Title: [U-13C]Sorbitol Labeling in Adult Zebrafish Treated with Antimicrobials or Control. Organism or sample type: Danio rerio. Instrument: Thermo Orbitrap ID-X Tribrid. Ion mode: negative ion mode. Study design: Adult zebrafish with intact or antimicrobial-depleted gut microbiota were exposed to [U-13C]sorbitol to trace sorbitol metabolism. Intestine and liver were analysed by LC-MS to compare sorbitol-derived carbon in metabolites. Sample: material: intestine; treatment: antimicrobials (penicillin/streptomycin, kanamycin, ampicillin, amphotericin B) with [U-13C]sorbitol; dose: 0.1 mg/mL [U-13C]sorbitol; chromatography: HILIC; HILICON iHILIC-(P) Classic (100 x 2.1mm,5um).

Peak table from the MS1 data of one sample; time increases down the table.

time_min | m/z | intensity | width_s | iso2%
11.89 | 145.050 | 3.8e3 | 51 | -
11.90 | 89.024 | 1.3e5 | 2 | -
11.90 | 123.902 | 1.1e5 | 26 | -
11.90 | 125.900 | 4.5e4 | 14 | -
11.90 | 99.006 | 3.0e4 | 20 | -
11.90 | 116.072 | 1.4e4 | 51 | -
11.90 | 163.026 | 3.7e3 | 4 | -
11.91 | 182.989 | 9.7e4 | 50 | -
11.91 | 217.003 | 3.4e4 | 44 | -
11.91 | 448.004 | 1.6e4 | 9 | -
11.91 | 243.009 | 7.3e3 | 50 | -
11.91 | 508.025 | 3.9e3 | 8 | -
11.92 | 78.959 | 5.3e4 | 2 | -
11.92 | 87.009 | 8.7e3 | 48 | -
11.94 | 89.024 | 1.5e5 | 5 | -
11.94 | 96.970 | 1.4e5 | 2 | -
11.94 | 94.981 | 5.8e4 | 17 | -
11.95 | 155.002 | 1.2e5 | 53 | -
11.95 | 78.959 | 5.7e4 | 11 | -
11.95 | 130.087 | 3.0e4 | 16 | -
11.95 | 83.025 | 1.6e4 | 18 | -
11.95 | 88.004 | 5.1e3 | 16 | -
11.95 | 201.026 | 4.8e3 | 5 | -
11.96 | 96.970 | 1.4e5 | 5 | -
11.96 | 121.031 | 4.9e3 | 12 | -
11.97 | 73.029 | 2.9e4 | 25 | -
11.97 | 115.040 | 4.8e3 | 50 | -
11.98 | 133.014 | 1.3e5 | 2 | -
11.98 | 163.025 | 6.4e4 | 6 | -
11.98 | 103.040 | 2.8e4 | 20 | -
11.98 | 156.991 | 2.1e4 | 24 | -
11.98 | 288.131 | 1.6e4 | 8 | -
11.98 | 119.037 | 1.2e4 | 10 | -
11.98 | 165.019 | 4.7e3 | 12 | -
11.99 | 89.025 | 1.4e5 | 4 | -
11.99 | 399.046 | 6.7e3 | 7 | -
12.00 | 146.966 | 5.8e4 | 7 | -
12.00 | 156.946 | 1.2e4 | 8 | -
12.01 | 242.114 | 1.0e4 | 7 | -
12.02 | 260.125 | 3.7e4 | 7 | -
12.02 | 283.266 | 4.2e3 | 8 | -
12.02 | 127.015 | 4.1e3 | 3 | -
12.03 | 96.970 | 1.2e5 | 5 | -
12.03 | 115.004 | 9.6e4 | 2 | -
12.07 | 120.039 | 4.4e3 | 4 | -
12.07 | 163.026 | 4.3e3 | 4 | -
12.08 | 118.993 | 3.8e3 | 8 | -
12.12 | 72.993 | 3.7e3 | 6 | -
12.13 | 87.009 | 4.1e3 | 7 | -
12.15 | 89.025 | 1.2e5 | 5 | -
12.15 | 289.033 | 3.1e4 | 9 | 2
12.15 | 78.959 | 1.5e4 | 9 | -
12.15 | 217.993 | 4.8e3 | 6 | -
12.16 | 71.014 | 2.8e4 | 8 | -
12.16 | 116.007 | 7.5e3 | 11 | -
12.17 | 133.020 | 1.2e4 | 11 | -
12.17 | 259.024 | 6.8e3 | 4 | -
12.17 | 134.019 | 5.2e3 | 11 | -
12.17 | 103.041 | 4.7e3 | 7 | -
12.17 | 134.021 | 4.0e3 | 10 | -
12.18 | 133.020 | 1.3e4 | 7 | -
12.18 | 217.992 | 5.4e3 | 13 | -
12.19 | 133.017 | 8.6e4 | 11 | -
12.21 | 89.025 | 1.3e5 | 2 | -
12.22 | 156.947 | 4.8e3 | 3 | -
12.23 | 133.010 | 8.5e3 | 2 | -
12.24 | 114.936 | 1.9e4 | 7 | -
12.25 | 89.025 | 1.4e5 | 4 | -
12.25 | 83.026 | 3.9e3 | 5 | -
12.26 | 362.052 | 1.1e5 | 8 | -
12.27 | 384.033 | 4.2e3 | 8 | -
12.29 | 120.039 | 7.3e3 | 4 | -
12.30 | 116.072 | 4.6e3 | 5 | -
12.30 | 87.009 | 4.4e3 | 8 | -
12.30 | 75.009 | 4.2e3 | 5 | -
12.31 | 125.900 | 4.0e4 | 11 | -
12.32 | 118.993 | 9.7e3 | 13 | -
12.34 | 78.959 | 2.7e4 | 8 | -
12.34 | 120.038 | 1.7e4 | 5 | -
12.35 | 75.009 | 8.4e3 | 12 | -
12.35 | 165.019 | 6.4e3 | 15 | -
12.37 | 117.019 | 1.2e4 | 11 | -
12.37 | 113.989 | 3.8e3 | 14 | -
12.38 | 156.946 | 1.5e4 | 5 | -
12.38 | 141.013 | 5.8e3 | 6 | -
12.39 | 71.014 | 3.3e4 | 7 | -
12.40 | 75.009 | 4.3e3 | 4 | -
12.42 | 78.959 | 2.3e4 | 5 | -
12.42 | 112.987 | 8.1e3 | 15 | -
12.44 | 115.006 | 4.6e3 | 8 | -
12.44 | 355.088 | 4.2e3 | 8 | -
12.45 | 143.991 | 6.9e3 | 22 | -
12.45 | 101.061 | 4.6e3 | 62 | -
12.46 | 88.004 | 4.8e3 | 62 | -
12.47 | 89.025 | 1.4e5 | 15 | -
12.47 | 156.946 | 1.7e4 | 18 | -
12.47 | 151.043 | 3.9e3 | 47 | -
12.48 | 146.966 | 1.1e5 | 22 | -
12.48 | 83.025 | 2.3e4 | 47 | -
12.49 | 204.970 | 5.0e3 | 22 | -
